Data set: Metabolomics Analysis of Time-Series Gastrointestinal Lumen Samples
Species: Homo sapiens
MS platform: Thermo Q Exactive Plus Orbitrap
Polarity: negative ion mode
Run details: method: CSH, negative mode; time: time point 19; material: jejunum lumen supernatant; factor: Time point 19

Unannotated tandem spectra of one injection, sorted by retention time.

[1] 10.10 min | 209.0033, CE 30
strong (>30%): 126.9997
medium (5-30%): 76.9684 84.9889 141.0152
weak (<5%): 94.9787 127.0363 166.9828 191.0542 196.8901 199.9367 199.9539

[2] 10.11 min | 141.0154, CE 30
strong (>30%): 70.5618 92.8585 96.5199 136.5044

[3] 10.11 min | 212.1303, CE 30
strong (>30%): 92.0491 141.0000 146.0960 148.1117
medium (5-30%): 134.0266 136.0423 156.0110 212.1333

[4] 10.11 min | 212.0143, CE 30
strong (>30%): 92.0490 140.9999 146.0959 148.1117
medium (5-30%): 134.0270 136.0421 156.0109 212.0105

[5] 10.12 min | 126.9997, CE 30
strong (>30%): 70.0507 73.0314 85.9920 94.8704 95.8938 96.0555 97.8816 105.9817 111.1451 117.0015 122.1596

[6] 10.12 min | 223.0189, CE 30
strong (>30%): 141.0154
weak (<5%): 99.0047 141.0511

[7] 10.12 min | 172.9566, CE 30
strong (>30%): 154.9458
medium (5-30%): 172.9565
weak (<5%): 76.9685

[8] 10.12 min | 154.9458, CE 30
strong (>30%): 154.9459
medium (5-30%): 72.9915
weak (<5%): 73.0277 94.9794 119.9095

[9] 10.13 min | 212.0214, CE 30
strong (>30%): 92.0489 140.9998 146.0959 148.1116
medium (5-30%): 136.0421 156.0111

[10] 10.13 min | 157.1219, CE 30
strong (>30%): 75.0072 113.9246 157.1219
medium (5-30%): 89.0227 93.0524 98.9375
weak (<5%): 96.9744 113.0957 114.9327 151.8480

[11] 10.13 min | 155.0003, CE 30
strong (>30%): 72.9915
medium (5-30%): 73.0277 88.9263 94.9788 140.0079

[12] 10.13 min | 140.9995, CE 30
strong (>30%): 77.8080 86.6577 88.0337 96.9236

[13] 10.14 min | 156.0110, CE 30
strong (>30%): 92.0490 156.0110
weak (<5%): 78.9719 79.9795

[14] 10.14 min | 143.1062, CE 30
strong (>30%): 143.1065
medium (5-30%): 79.3187 85.5555 99.0170 101.4645

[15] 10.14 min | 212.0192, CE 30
strong (>30%): 141.0000 146.0960 148.1116
medium (5-30%): 92.0489 134.0264 136.0420 156.0110

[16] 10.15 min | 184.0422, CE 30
strong (>30%): 184.0421
medium (5-30%): 76.9687 166.0312
weak (<5%): 78.9026 94.9791 162.9836 166.0862 182.0265

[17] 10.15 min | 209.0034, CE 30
strong (>30%): 126.9997
medium (5-30%): 141.0152
weak (<5%): 76.9684 84.9892 99.0049 166.9825 172.9552 191.0557 194.2444 199.9409

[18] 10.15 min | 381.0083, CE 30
strong (>30%): 217.0020
medium (5-30%): 174.9910 217.0395
weak (<5%): 203.0003 217.0265

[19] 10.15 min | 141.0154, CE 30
strong (>30%): 77.4834 103.3538

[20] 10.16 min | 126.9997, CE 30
strong (>30%): 70.6543 79.2218 80.6303 81.6840 82.2777 98.5744

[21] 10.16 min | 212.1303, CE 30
strong (>30%): 141.0000 146.0960 148.1117
medium (5-30%): 92.0491 136.0423 156.0111
weak (<5%): 93.0332 134.0268

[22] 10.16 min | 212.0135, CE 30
strong (>30%): 92.0490 141.0000 146.0960 148.1116
medium (5-30%): 134.0264 136.0422 156.0110 212.0130

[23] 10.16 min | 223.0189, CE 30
strong (>30%): 141.0154
weak (<5%): 99.0044 141.0505

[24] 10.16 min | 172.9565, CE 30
strong (>30%): 154.9458
medium (5-30%): 172.9565
weak (<5%): 76.9684

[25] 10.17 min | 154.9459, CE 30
strong (>30%): 154.9459
medium (5-30%): 72.9915
weak (<5%): 73.0278 75.8780 86.0766 91.0455

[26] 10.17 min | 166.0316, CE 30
strong (>30%): 75.6759 80.5644 164.0162

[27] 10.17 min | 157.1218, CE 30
strong (>30%): 113.9247 157.1219
medium (5-30%): 75.0071 89.0230 93.0524 98.9374
weak (<5%): 113.0954 114.9323

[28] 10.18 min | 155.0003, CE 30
strong (>30%): 72.9915
medium (5-30%): 73.0279 155.0006

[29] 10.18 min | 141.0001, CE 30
strong (>30%): 95.8286 96.4820 101.0857 114.9323

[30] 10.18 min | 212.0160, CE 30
strong (>30%): 92.0490 141.0000 146.0960 148.1116
medium (5-30%): 134.0267 136.0423 156.0110
